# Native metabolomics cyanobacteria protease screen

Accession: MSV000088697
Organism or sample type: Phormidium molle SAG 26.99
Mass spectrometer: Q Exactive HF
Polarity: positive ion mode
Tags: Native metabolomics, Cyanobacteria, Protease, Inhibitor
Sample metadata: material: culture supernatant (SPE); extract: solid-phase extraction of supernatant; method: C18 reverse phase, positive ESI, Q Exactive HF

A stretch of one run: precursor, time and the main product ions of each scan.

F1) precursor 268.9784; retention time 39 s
58.0661  2, 60.6338  2, 64.8365  2, 113.4621  3, 135.7248  2, 222.4214  5, 236.3885  2, 238.4786  2, 264.5023  3, 268.9780  100

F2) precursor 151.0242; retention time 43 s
67.0548  34, 68.0837  18, 79.0545  25, 81.0702  55, 89.0598  26, 95.0498  26, 95.0859  58, 105.0702  52, 107.0856  45, 109.0651  54, 109.1013  25, 123.0809  21, 128.0193  29, 133.1019  22, 136.0873  19, 151.0236  100

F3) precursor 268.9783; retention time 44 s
110.9729  2, 157.9890  2, 224.1786  2, 268.9779  100

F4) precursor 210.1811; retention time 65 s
57.0705  9, 74.0970  100, 130.9824  2, 144.9977  2, 185.0284  1

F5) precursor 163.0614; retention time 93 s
57.0702  2, 80.9456  33, 98.9560  9, 105.0698  2, 106.9665  2, 116.9664  42, 121.0399  10, 121.0649  2, 123.0806  1, 124.9769  2, 135.0802  2, 135.1169  1, 139.9822  100, 146.0350  8, 163.0616  36

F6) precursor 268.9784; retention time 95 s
58.9763  3, 70.0658  6, 74.0972  3, 100.0758  9, 112.0763  3, 114.0912  3, 157.1330  3, 224.2019  4, 242.1861  4, 266.9991  3, 268.9780  100

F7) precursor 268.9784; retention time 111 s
70.0656  12, 84.0812  8, 86.0967  8, 112.0867  3, 114.0900  4, 129.1028  6, 224.2019  4, 268.9778  100

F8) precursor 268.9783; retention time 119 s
70.0655  5, 84.0813  3, 224.2014  5, 268.9779  100

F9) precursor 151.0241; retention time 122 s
67.0551  24, 73.0472  42, 81.0699  19, 91.0575  66, 95.0493  33, 95.0862  30, 105.0698  32, 109.0651  35, 109.1011  21, 117.9665  27, 123.0811  35, 128.0193  22, 140.9831  27, 151.0242  100

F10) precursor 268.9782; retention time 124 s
65.8899  3, 90.0896  3, 90.7747  3, 97.5702  3, 222.4819  6, 242.3492  4, 268.9775  100

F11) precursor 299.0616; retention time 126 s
91.0578  5, 97.0066  5, 136.0620  6, 165.0965  7, 217.9778  25, 268.9957  8, 281.0539  5, 283.0302  19, 285.0292  17, 299.0612  100

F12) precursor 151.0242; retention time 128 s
73.0476  64, 81.0704  36, 91.0580  74, 93.0547  32, 95.0861  62, 109.0649  57, 109.1018  27, 117.9661  24, 123.0806  37, 151.0244  100

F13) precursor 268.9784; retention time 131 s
55.3476  3, 60.2789  3, 115.6128  3, 116.2603  3, 180.7909  4, 210.1316  6, 268.9781  100

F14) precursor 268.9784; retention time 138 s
126.0843  2, 164.0688  2, 210.1323  4, 224.1933  4, 268.9775  100

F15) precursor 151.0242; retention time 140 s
64.8832  24, 67.0548  39, 73.0473  50, 81.0703  52, 91.0575  47, 95.0497  23, 95.0859  25, 105.0696  27, 109.0649  59, 117.9664  54, 133.1016  30, 151.0241  100

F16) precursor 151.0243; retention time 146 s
67.0547  24, 73.0473  24, 81.0704  30, 91.0579  34, 95.0492  33, 95.0856  30, 105.0703  23, 109.0655  28, 117.9662  27, 128.0197  19, 151.0241  100

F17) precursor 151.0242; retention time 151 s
67.0548  24, 73.0472  23, 81.0703  22, 86.9025  20, 91.0580  44, 95.0497  22, 95.0860  44, 105.0705  31, 107.0864  24, 109.0650  45, 117.9658  20, 123.0813  31, 151.0247  100

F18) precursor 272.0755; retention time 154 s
75.1057  4, 100.0758  13, 199.0235  4, 207.2630  3, 213.1584  5, 217.0329  11, 272.0750  100

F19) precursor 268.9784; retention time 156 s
57.7065  3, 60.1569  3, 67.2231  3, 102.6365  2, 153.7921  3, 182.8406  3, 210.1308  4, 268.9780  100

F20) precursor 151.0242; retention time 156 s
62.0132  18, 73.0472  25, 81.0703  20, 85.0865  16, 91.0577  35, 95.0860  32, 105.0702  24, 107.0855  28, 109.0654  47, 109.1016  18, 117.9667  29, 123.0805  41, 151.0242  100

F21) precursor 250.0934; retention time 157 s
177.0406  19, 195.0512  100, 232.0828  13, 250.0934  9

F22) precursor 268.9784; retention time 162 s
124.8608  2, 179.0624  2, 268.9780  100

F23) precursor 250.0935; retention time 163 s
177.0407  20, 195.0512  100, 232.0828  13, 250.0933  8

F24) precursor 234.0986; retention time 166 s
82.0384  3, 176.0549  4, 177.0407  20, 195.0514  100, 209.1126  3, 216.0883  8, 224.1984  5, 234.0986  68

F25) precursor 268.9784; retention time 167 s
59.1830  3, 73.8795  2, 79.2813  2, 79.7509  2, 100.2077  2, 137.5780  3, 140.6134  2, 221.3129  5, 266.9968  5, 268.9777  100

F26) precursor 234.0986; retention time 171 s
176.0571  4, 177.0404  21, 195.0514  100, 216.0880  7, 224.2013  4, 234.0984  73

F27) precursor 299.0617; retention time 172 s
84.0360  6, 136.0622  8, 136.0760  14, 268.9984  9, 283.0303  19, 285.0281  17, 299.0619  100

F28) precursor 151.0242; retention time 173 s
73.0471  31, 81.0703  48, 93.0702  28, 95.0496  26, 95.0859  59, 105.0704  28, 109.0648  53, 109.1011  26, 117.9660  29, 123.0807  35, 129.0969  24, 133.1005  28, 151.0240  100

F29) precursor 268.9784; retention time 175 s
76.9426  3, 112.0885  3, 189.1504  4, 224.1948  3, 268.9778  100

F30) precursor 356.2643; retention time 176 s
56.9161  4, 57.0706  5, 69.9379  4, 73.0474  19, 74.0970  100, 91.0579  23, 167.8028  4, 213.2203  4, 285.0097  5, 286.0091  17

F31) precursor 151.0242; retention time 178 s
59.9994  18, 73.0474  20, 76.9636  20, 81.0703  38, 81.9453  22, 91.0581  23, 93.0540  20, 95.0491  21, 95.0860  39, 105.0699  35, 107.0860  29, 109.0648  28, 109.1016  30, 117.9658  30, 123.0441  22, 128.0187  21, 140.9823  30, 151.0243  100

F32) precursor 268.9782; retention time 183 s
155.9318  3, 166.7908  4, 254.9848  4, 268.9776  100

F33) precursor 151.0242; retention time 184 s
69.8820  17, 73.0475  17, 81.0705  36, 91.0578  24, 95.0859  21, 105.0699  27, 109.0649  39, 109.1016  27, 113.0501  17, 117.9663  22, 123.1177  21, 133.1023  20, 151.0239  100

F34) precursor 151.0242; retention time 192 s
67.0550  36, 70.8829  25, 73.0475  35, 81.0702  38, 93.0705  26, 95.0860  29, 105.0703  50, 109.0653  34, 109.1015  37, 123.0810  30, 151.0238  100

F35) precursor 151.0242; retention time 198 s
67.0548  21, 81.0703  77, 93.0701  23, 95.0493  27, 95.0857  41, 105.0701  56, 107.0859  26, 109.0651  49, 109.1011  45, 121.1011  20, 123.0804  60, 123.1170  39, 133.1006  29, 151.0240  100

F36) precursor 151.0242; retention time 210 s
67.0546  30, 69.0704  26, 81.0704  55, 93.0702  35, 95.0494  53, 95.0858  39, 105.0701  70, 107.0857  34, 109.0649  52, 109.1014  71, 117.9664  34, 123.0802  42, 123.1176  20, 128.0195  45, 151.0233  100

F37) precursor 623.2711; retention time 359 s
70.0656  1, 138.0914  1, 212.1068  1, 214.1224  1, 229.1335  11, 240.1023  1, 243.1123  1, 257.1284  100, 259.1438  4, 275.1380  2, 285.1234  12, 303.1338  50, 303.3295  2

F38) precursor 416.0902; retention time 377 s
74.0970  11, 210.0210  5, 212.0363  3, 228.0321  4, 306.0614  3, 314.0463  7, 316.0261  4, 330.0414  4, 332.0577  26, 334.0378  4, 347.0669  3, 349.0854  3, 357.0542  3, 358.0374  15, 375.0638  22, 376.0477  100, 393.0741  10, 394.0587  3

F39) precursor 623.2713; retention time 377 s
212.1071  1, 214.1222  1, 229.1337  10, 243.1123  1, 257.1284  100, 259.1447  4, 275.1387  1, 285.1232  10, 303.1338  52, 304.1178  1

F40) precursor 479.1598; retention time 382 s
74.0969  5, 195.0578  3, 210.0907  4, 213.1004  3, 224.0699  9, 226.0728  11, 227.0807  3, 227.1183  11, 238.0860  2, 240.0889  7, 241.0971  22, 255.1129  100, 257.1266  3, 268.0842  4, 273.1236  8, 283.1078  35, 301.1183  67, 303.3347  3

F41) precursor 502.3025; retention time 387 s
57.0706  9, 74.0970  100, 74.9197  2, 85.9723  2, 257.1279  4, 281.1297  2, 285.1218  2, 303.1336  5, 303.3321  2, 313.1541  10, 341.1500  4, 367.1656  4, 384.1921  21, 386.2048  4, 395.1612  2, 429.2128  35, 465.0034  2

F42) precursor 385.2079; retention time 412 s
54.9600  2, 74.0969  5, 86.0966  4, 109.1013  4, 133.0606  11, 141.1019  16, 157.0971  86, 187.1091  5, 224.2402  3, 225.1598  100, 253.1539  4, 303.3392  2, 308.6724  2

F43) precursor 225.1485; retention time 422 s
69.0705  37, 81.0704  69, 93.0705  34, 95.0497  30, 95.0860  60, 107.0858  62, 109.0652  41, 109.1016  43, 111.0443  46, 119.0857  29, 121.1014  76, 123.1171  51, 147.1168  42, 149.0965  43, 151.1119  48, 165.1275  48, 207.1379  67, 225.1473  100

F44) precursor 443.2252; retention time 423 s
74.0971  11, 84.9568  5, 217.9859  25, 267.2519  5, 303.3239  7, 443.2245  100

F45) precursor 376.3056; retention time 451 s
57.0706  12, 65.0258  4, 74.0970  100, 303.3269  5

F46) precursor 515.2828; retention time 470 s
61.9985  3, 74.0971  4, 453.2831  12, 515.2828  100

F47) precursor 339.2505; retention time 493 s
69.0705  7, 72.9373  3, 81.0704  9, 93.0704  4, 95.0499  3, 95.0858  5, 97.0657  3, 107.0859  7, 109.1015  7, 121.1014  10, 125.0966  4, 127.1123  6, 133.1014  10, 139.1118  4, 151.1123  5, 224.2437  5, 321.1147  4, 339.2509  100

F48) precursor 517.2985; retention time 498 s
60.0814  4, 83.0243  4, 104.8932  6, 303.3289  5, 442.7047  5, 455.2982  10, 457.2707  5, 517.2997  100

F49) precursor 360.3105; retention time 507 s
57.0705  9, 74.0970  100, 91.0538  3, 95.0856  2, 163.0504  3, 224.2527  3, 229.1329  7, 255.1127  5, 269.1281  4, 271.1447  9, 272.1398  5, 273.1232  13, 300.1340  54, 300.1700  5, 342.1453  14

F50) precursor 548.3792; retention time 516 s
57.0707  10, 74.0970  100, 94.8611  3, 172.9989  3

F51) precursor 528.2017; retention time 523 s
55.9350  16, 72.9378  9, 74.0971  8, 90.9481  8, 129.9714  6, 151.9764  9, 221.0620  7, 238.0635  14, 256.0753  29, 257.0832  11, 268.0744  5, 270.0529  11, 279.0679  9, 297.0782  82, 315.0886  100, 349.1466  6, 366.1529  16, 367.1547  14

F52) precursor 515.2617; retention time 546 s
98.9752  8, 219.0180  13, 224.2553  8, 237.0280  17, 241.1114  30, 259.1216  20, 317.1790  16, 335.1895  63, 349.1160  11, 353.2000  100, 371.2093  20, 377.1998  5, 395.2058  6

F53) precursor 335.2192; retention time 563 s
93.0698  3, 191.1415  3, 258.9306  3, 303.3116  4, 317.2075  11, 335.2191  100

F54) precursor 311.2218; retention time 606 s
67.0549  33, 69.0705  34, 79.0548  36, 81.0706  43, 83.0862  18, 91.0547  22, 93.0704  54, 95.0860  44, 99.0811  31, 105.0703  19, 107.0858  33, 109.1019  25, 119.0860  23, 121.1012  31, 131.0860  19, 133.1010  24, 135.1172  24, 311.2193  100

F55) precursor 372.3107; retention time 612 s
57.0705  9, 73.0473  16, 74.0970  100, 91.0579  43, 124.0011  5, 224.0608  9, 237.7636  7, 285.0090  11, 286.0101  25, 300.0619  6, 356.0714  6

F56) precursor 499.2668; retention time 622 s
83.0282  3, 98.9754  5, 158.9964  4, 224.2696  4, 319.1948  69, 337.2046  100, 351.2323  3, 355.2132  4, 426.3397  3

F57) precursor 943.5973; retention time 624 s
197.2325  3, 203.0544  13, 219.9389  3, 303.2148  4, 321.2266  21, 363.2386  4, 483.2928  100, 685.3324  3

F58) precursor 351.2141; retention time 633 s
55.9760  2, 72.9380  3, 81.0708  2, 90.9482  3, 120.1152  2, 136.1037  2, 223.0945  13, 263.1256  14, 303.3212  4, 333.1725  6, 351.2159  100

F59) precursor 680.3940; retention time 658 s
55.9352  10, 72.9378  6, 90.9481  7, 194.0748  6, 238.0647  8, 239.0733  8, 242.0592  6, 256.0755  17, 257.0832  42, 258.0865  12, 287.0936  14, 349.1426  9, 350.1519  6, 351.1649  6, 366.1588  20, 367.1566  100, 368.1607  71, 369.1702  26

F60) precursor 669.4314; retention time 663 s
62.9824  12, 64.0830  3, 113.8566  2, 124.9014  3, 229.1170  4, 234.2418  3, 335.2173  6, 339.1870  3, 355.1868  15, 357.1522  6, 357.2013  100, 359.2129  5, 635.3646  3

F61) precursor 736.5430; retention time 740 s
57.0706  11, 74.0970  100, 291.0592  1, 327.0806  2, 383.1398  4, 439.2008  6, 495.2650  10, 538.1548  2, 551.3307  4, 607.3893  4

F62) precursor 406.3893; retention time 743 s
57.0704  12, 74.0970  100, 128.8498  4, 303.3236  11

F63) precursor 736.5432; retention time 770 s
57.0706  12, 74.0970  100, 203.0438  3, 217.0922  11, 217.1185  5, 303.3129  3, 303.3483  3, 343.8396  3, 383.1385  3, 439.2032  3, 495.2645  5, 551.3309  7

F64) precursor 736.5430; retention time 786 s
57.0705  12, 61.9738  3, 74.0970  100, 80.9799  3, 84.8922  3, 109.9836  4, 164.8397  4, 383.1413  5, 439.2031  8, 495.2632  10, 551.3251  5, 592.9548  4

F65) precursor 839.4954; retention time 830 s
69.9914  7, 74.0970  10, 116.0932  6, 303.3243  18, 375.2506  16, 613.4824  100, 719.8862  7

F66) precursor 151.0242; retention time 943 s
52.9270  33, 67.0550  40, 79.0723  27, 81.0703  48, 86.9930  31, 100.0244  42, 107.0860  42, 109.0659  58, 109.9037  43, 117.9673  39, 128.0197  100, 151.0246  96

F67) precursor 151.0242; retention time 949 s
81.0704  57, 81.9451  31, 95.0860  63, 100.0250  46, 105.0028  32, 105.0695  55, 107.0860  39, 109.0646  53, 109.1020  36, 114.9723  31, 117.9665  73, 123.0703  34, 123.0807  65, 123.1172  39, 128.0194  83, 151.0242  100

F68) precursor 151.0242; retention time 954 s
67.0552  24, 81.0703  40, 81.9454  28, 93.0368  25, 95.0857  56, 100.0249  40, 105.0703  50, 109.0650  46, 117.9666  53, 123.0705  27, 123.0805  41, 125.1231  24, 128.0192  85, 140.9834  29, 151.0242  100

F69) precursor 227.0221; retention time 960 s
55.0549  25, 68.0922  25, 86.0968  94, 113.9639  29, 227.0213  100

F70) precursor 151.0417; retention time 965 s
67.0548  54, 81.0702  67, 93.0547  40, 93.0701  30, 95.0857  79, 105.0705  28, 109.0651  73, 109.1016  40, 128.8842  29, 131.9533  100, 151.0408  42

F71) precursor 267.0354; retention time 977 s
61.0117  2, 73.0474  100, 91.0579  99, 210.9906  3, 211.0276  6, 225.0430  7, 227.0221  14, 229.0017  40, 240.9460  5, 247.0120  9, 248.9885  4, 250.9716  4, 251.0045  9, 252.9830  29, 255.0099  2, 256.9788  3, 265.0191  21, 267.0351  23

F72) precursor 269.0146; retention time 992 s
73.0474  90, 75.0441  23, 91.0579  100, 93.0543  43, 100.9192  18, 150.0969  16, 220.1901  36, 230.9963  47, 253.9533  17, 254.9579  26, 266.9948  31

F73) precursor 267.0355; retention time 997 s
57.9581  3, 64.0543  2, 73.0474  100, 91.0579  98, 158.8048  2, 173.0222  3, 211.0274  7, 225.0435  8, 227.0219  14, 229.0015  42, 240.9464  4, 247.0114  6, 250.9716  4, 251.0052  10, 252.9836  30, 265.0200  21, 267.0350  21

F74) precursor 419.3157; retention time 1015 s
57.0705  49, 71.0863  100, 85.1016  49, 127.1372  6, 149.0236  83
